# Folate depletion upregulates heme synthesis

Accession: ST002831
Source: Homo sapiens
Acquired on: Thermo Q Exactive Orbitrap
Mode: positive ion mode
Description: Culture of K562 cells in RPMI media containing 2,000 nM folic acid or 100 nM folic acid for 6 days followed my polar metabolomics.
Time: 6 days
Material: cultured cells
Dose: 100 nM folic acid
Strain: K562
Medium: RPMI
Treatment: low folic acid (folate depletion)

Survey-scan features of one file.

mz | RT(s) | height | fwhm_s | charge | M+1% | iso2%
284.088 | 466 | 1.1e5 | 28 | - | - | -
316.114 | 466 | 1.1e5 | 30 | - | - | -
227.103 | 466 | 1.0e5 | 37 | - | - | -
264.108 | 468 | 1.1e6 | 15 | 1 | 12 | -
236.014 | 468 | 7.7e5 | 28 | 1 | 8 | -
244.082 | 468 | 6.6e5 | 35 | - | - | -
129.139 | 468 | 4.8e5 | 33 | - | - | -
246.097 | 468 | 3.6e5 | 15 | - | - | -
226.035 | 468 | 3.4e5 | 13 | - | - | -
405.571 | 468 | 3.3e5 | 13 | - | - | -
204.098 | 468 | 1.9e5 | 15 | - | - | -
279.071 | 468 | 1.7e5 | 28 | - | - | -
163.133 | 468 | 1.2e5 | 50 | - | - | -
110.024 | 468 | 9.9e4 | 13 | - | - | -
212.056 | 471 | 9.9e5 | 15 | 1 | 11 | -
810.134 | 471 | 5.9e5 | 17 | 1 | 37 | -
380.149 | 471 | 1.6e5 | 13 | - | - | -
371.113 | 471 | 1.1e5 | 9 | - | - | -
89.037 | 473 | 6.0e5 | 13 | - | - | -
111.017 | 473 | 5.4e5 | 15 | - | - | -
205.082 | 473 | 2.1e5 | 15 | - | - | -
89.012 | 473 | 1.4e5 | 11 | - | - | -
242.114 | 473 | 1.3e5 | 20 | - | - | -
136.062 | 473 | 1.3e5 | 30 | - | - | -
878.318 | 473 | 1.1e5 | 15 | - | - | -
198.113 | 473 | 1.1e5 | 28 | - | - | -
203.223 | 473 | 1.0e5 | 15 | - | - | -
222.085 | 473 | 1.0e5 | 15 | - | - | -
385.129 | 475 | 1.5e6 | 15 | 1 | 16 | -
337.103 | 475 | 1.4e6 | 20 | 1 | 16 | -
141.114 | 475 | 7.1e5 | 13 | - | - | -
90.032 | 475 | 5.2e5 | 13 | - | - | -
312.048 | 475 | 3.3e5 | 13 | - | - | -
365.083 | 475 | 3.1e5 | 15 | - | - | -
168.066 | 475 | 2.4e5 | 20 | - | - | -
97.991 | 475 | 1.6e5 | 35 | - | - | -
262.056 | 475 | 1.2e5 | 26 | - | - | -
305.077 | 475 | 1.2e5 | 13 | - | - | -
221.113 | 475 | 1.1e5 | 11 | - | - | -
194.041 | 475 | 1.0e5 | 11 | - | - | -
